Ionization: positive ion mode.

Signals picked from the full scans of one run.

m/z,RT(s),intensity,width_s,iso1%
635.636,947,2.0e1,7,-
552.551,947,7.3e1,21,-
548.523,947,5.1e1,10,46
394.230,947,4.7e1,4,-
522.506,947,4.5e1,10,-
610.624,947,4.4e1,15,-
406.323,947,3.6e1,4,-
494.468,947,2.6e1,8,-
708.358,947,2.4e1,5,-
103.957,947,2.0e1,14,-
527.543,947,1.9e1,7,-
928.249,947,1.7e1,8,-
515.122,947,1.7e1,3,-
534.509,948,4.2e1,12,-
572.522,948,3.0e1,4,-
537.522,948,2.6e1,15,-
676.660,948,2.2e1,4,-
245.882,948,2.1e1,6,-
664.670,948,2.1e1,8,-
967.571,948,1.8e1,4,-
540.556,948,5.0e1,15,56
660.644,948,2.8e1,6,-
633.604,948,2.2e1,12,-
138.980,948,2.1e1,11,-
656.612,948,1.9e1,9,-
590.571,949,6.2e1,27,-
620.610,949,5.0e1,5,-
520.488,949,3.3e1,7,-
593.596,949,3.1e1,6,-
243.882,949,3.1e1,4,-
638.660,949,2.8e1,4,-
645.614,949,2.4e1,4,-
337.272,949,2.2e1,6,-
524.410,949,1.9e1,6,-
470.472,949,1.7e1,10,-
617.589,949,1.7e1,3,-
580.581,949,6.9e1,14,48
538.536,949,6.0e1,44,-
529.381,949,4.8e1,4,-
628.571,949,3.0e1,5,-
551.539,949,2.8e1,5,-
702.691,949,1.6e1,5,-
441.315,950,6.7e1,6,-
142.987,950,3.3e1,4,-
591.565,950,3.0e1,5,-
634.631,950,4.1e1,8,-
678.686,950,3.0e1,10,-
624.635,950,2.8e1,3,-
692.699,950,2.0e1,4,-
532.493,950,1.6e1,5,-
453.785,950,1.6e1,6,-
101.509,950,1.6e1,8,-
553.551,951,3.0e1,6,-
507.274,951,2.8e1,7,-
514.534,951,2.0e1,5,-
659.638,951,1.6e1,7,-
616.579,951,5.1e1,13,-
158.966,951,2.3e1,9,-
110.519,951,2.0e1,14,-
500.520,951,1.9e1,9,-
665.690,951,1.7e1,3,-
464.406,951,1.6e1,4,-
596.620,952,3.7e1,7,-
512.526,952,3.1e1,11,45
644.609,952,2.7e1,6,-
555.579,952,2.6e1,7,-
528.552,952,2.3e1,3,-
661.646,952,2.2e1,8,-
542.573,952,1.7e1,2,-
140.996,952,5.0e1,15,-
485.349,952,4.9e1,11,-
565.548,952,3.1e1,7,-
551.548,952,3.0e1,9,-
600.426,952,2.7e1,4,-
578.572,953,7.4e1,14,51
580.588,953,6.6e1,5,-
554.566,953,6.2e1,25,-
606.597,953,5.9e1,14,59
648.650,953,3.7e1,4,-
650.656,953,3.7e1,6,-
382.198,953,3.7e1,5,-
471.256,953,3.5e1,8,-
229.138,953,2.3e1,4,-
618.596,953,5.3e1,9,-
574.525,953,4.3e1,6,-
339.185,953,3.5e1,4,-
607.596,953,3.3e1,4,-
572.518,953,2.0e1,8,-
380.209,954,6.4e1,4,-
378.210,954,6.0e1,3,-
630.598,954,3.7e1,17,-
546.514,954,3.7e1,8,-
494.478,954,2.8e1,6,-
163.990,954,2.2e1,6,-
637.649,954,2.2e1,6,-
537.516,954,2.1e1,4,-
620.610,954,5.7e1,2,-
577.564,954,3.4e1,3,-
646.631,954,3.0e1,7,-
678.704,954,1.8e1,3,-
